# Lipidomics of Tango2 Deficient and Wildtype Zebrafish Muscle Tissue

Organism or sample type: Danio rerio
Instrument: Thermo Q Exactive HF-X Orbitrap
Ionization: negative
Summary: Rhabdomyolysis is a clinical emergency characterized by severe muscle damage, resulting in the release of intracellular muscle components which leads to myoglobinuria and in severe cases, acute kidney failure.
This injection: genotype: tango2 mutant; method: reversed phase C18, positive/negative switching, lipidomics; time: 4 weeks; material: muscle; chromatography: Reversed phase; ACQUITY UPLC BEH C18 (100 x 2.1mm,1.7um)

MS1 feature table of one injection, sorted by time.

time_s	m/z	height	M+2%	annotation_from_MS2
579	579.5377	7.8e6	13
579	864.5560	4.6e6	50
579	265.1486	3.0e6	-
579	772.5268	2.7e6	-
579	735.5845	2.1e6	36
579	795.5211	2.0e6	-
579	746.6088	1.6e6	-
579	926.5944	1.5e6	42
579	473.2837	1.4e6	-
579	651.5950	1.4e6	-
579	762.6027	1.3e6	-
581	546.1910	4.6e6	87
581	806.4995	2.1e6	-	C42H74NNaO10P-
581	550.1842	1.4e6	-
582	814.5646	7.9e6	-
582	754.5419	4.6e6	12	C42H78NO8P [M-H]-
582	231.9319	3.0e6	-
582	865.4139	2.1e6	66
582	822.5692	1.6e6	-
583	838.5644	6.0e6	-
583	902.5954	4.4e6	24
583	778.5420	3.0e6	-
583	808.5379	2.1e6	-
583	842.5754	1.7e6	-
583	901.3914	1.6e6	-
583	840.4756	1.6e6	-
583	903.3904	1.4e6	-
585	740.5492	1.1e8	11
585	739.5440	6.6e6	-
585	856.5526	6.3e6	16
585	882.5902	1.9e6	-
585	835.4721	1.7e6	-
586	1504.0672	1.5e6	-
587	810.5682	6.7e6	14
587	702.5106	1.9e6	-
587	840.5779	1.3e6	-
589	909.5529	4.3e7	15
589	750.5326	2.8e7	11
589	690.5102	1.4e7	11
589	830.4988	3.9e6	-
589	1468.0416	3.5e6	42
589	920.6061	3.2e6	-
589	949.4449	1.9e6	-
589	563.5429	1.9e6	-
589	814.5250	1.9e6	-
590	762.5103	2.1e8	13	PE 38:6, C43H74NO8P [M-H]-
590	788.5260	9.0e7	-	PE 40:7, C45H76NO8P [M-H]-
590	1526.0276	4.5e6	55
590	1494.0572	4.0e6	48
590	1544.0737	3.9e6	61
590	1552.0434	3.0e6	53
590	1596.1095	1.7e6	54
590	856.5137	1.6e6	-
590	327.2336	1.5e6	-
590	554.4804	1.5e6	-
590	1582.0905	1.3e6	-
591	1570.0871	3.7e6	61
591	1465.0792	2.6e6	57
591	1520.0728	2.5e6	-
592	826.5635	4.7e7	-
592	776.5477	3.8e7	12
592	852.5790	3.1e7	14
592	864.5792	2.8e7	18
592	766.5426	2.3e7	-
592	716.5262	2.1e7	10
592	792.5582	1.4e7	12
592	1027.8694	6.4e6	23
592	818.5740	2.3e6	-
592	838.5407	2.3e6	-
592	1007.9007	1.9e6	-
592	870.5890	1.7e6	-
592	1491.0959	1.5e6	61
592	1608.1066	1.4e6	-
594	687.5469	5.9e7	10
594	747.5685	4.7e7	12
595	720.5000	1.4e7	13
595	726.5112	4.9e6	-
595	746.5160	4.9e6	-
595	593.5541	2.0e6	-
595	760.5609	1.7e6	-
596	782.6407	4.9e7	12
596	722.6193	4.9e7	11
596	714.5552	8.0e6	-
596	814.5382	6.5e6	-
596	750.5072	4.4e6	-	PE 37:5, C42H74NO8P [M-H]-
596	1017.8403	3.2e6	49
596	721.6129	2.0e6	-
596	821.5373	1.7e6	-
596	832.5533	1.7e6	-
596	1044.8601	1.6e6	-
596	772.6119	1.4e6	-
598	896.6059	1.1e7	16
598	834.5686	3.1e6	-
598	781.6341	2.0e6	-
598	1008.9051	1.4e6	-
599	1540.2029	1.8e6	-
600	792.5320	4.2e6	44
600	699.4997	3.1e6	-	C39H73O8P [M-H]-
600	725.5151	2.3e6	-
600	890.5933	1.6e6	-
